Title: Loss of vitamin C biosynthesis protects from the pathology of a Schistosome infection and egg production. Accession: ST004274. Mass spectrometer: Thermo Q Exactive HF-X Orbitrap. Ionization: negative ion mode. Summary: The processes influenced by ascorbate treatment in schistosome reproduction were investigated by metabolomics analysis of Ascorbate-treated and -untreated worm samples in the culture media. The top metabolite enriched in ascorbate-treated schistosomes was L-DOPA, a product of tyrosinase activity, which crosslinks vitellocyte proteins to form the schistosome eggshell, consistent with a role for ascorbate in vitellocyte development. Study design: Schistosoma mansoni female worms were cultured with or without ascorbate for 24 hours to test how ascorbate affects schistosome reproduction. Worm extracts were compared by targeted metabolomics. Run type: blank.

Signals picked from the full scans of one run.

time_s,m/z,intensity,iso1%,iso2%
632,358.841,1.8e5,-,-
632,254.865,1.8e5,-,-
632,374.815,1.6e5,-,-
632,217.948,1.5e5,-,-
632,315.254,9.1e4,-,-
633,96.962,5.5e5,-,-
633,276.847,2.7e5,-,-
633,216.919,2.3e5,-,-
633,260.873,1.9e5,-,-
633,292.821,1.1e5,-,-
633,358.850,9.9e4,-,-
634,270.925,6.2e5,-,-
634,200.945,3.3e5,-,-
635,261.073,1.5e6,13,-
635,272.883,4.5e5,-,-
635,325.184,2.4e5,-,-
635,288.950,2.2e5,-,-
635,139.007,2.0e5,-,-
635,205.035,1.9e5,-,-
635,170.997,1.4e5,-,-
635,268.997,1.3e5,-,-
635,243.062,1.3e5,-,-
635,137.987,1.3e5,-,-
635,298.922,1.2e5,-,-
635,105.019,1.1e5,-,-
635,273.883,1.1e5,-,-
635,339.200,9.5e4,-,-
635,282.948,9.3e4,-,-
635,174.947,7.6e4,-,-
636,194.906,1.5e6,-,-
636,247.057,5.1e5,-,-
636,195.906,1.9e5,-,-
636,113.036,9.1e4,-,-
636,165.007,7.5e4,-,-
636,146.046,7.4e4,-,-
638,336.898,1.6e5,-,-
638,121.005,1.1e5,-,-
639,155.065,1.5e5,-,-
640,208.935,8.5e5,-,-
640,170.833,5.1e5,-,-
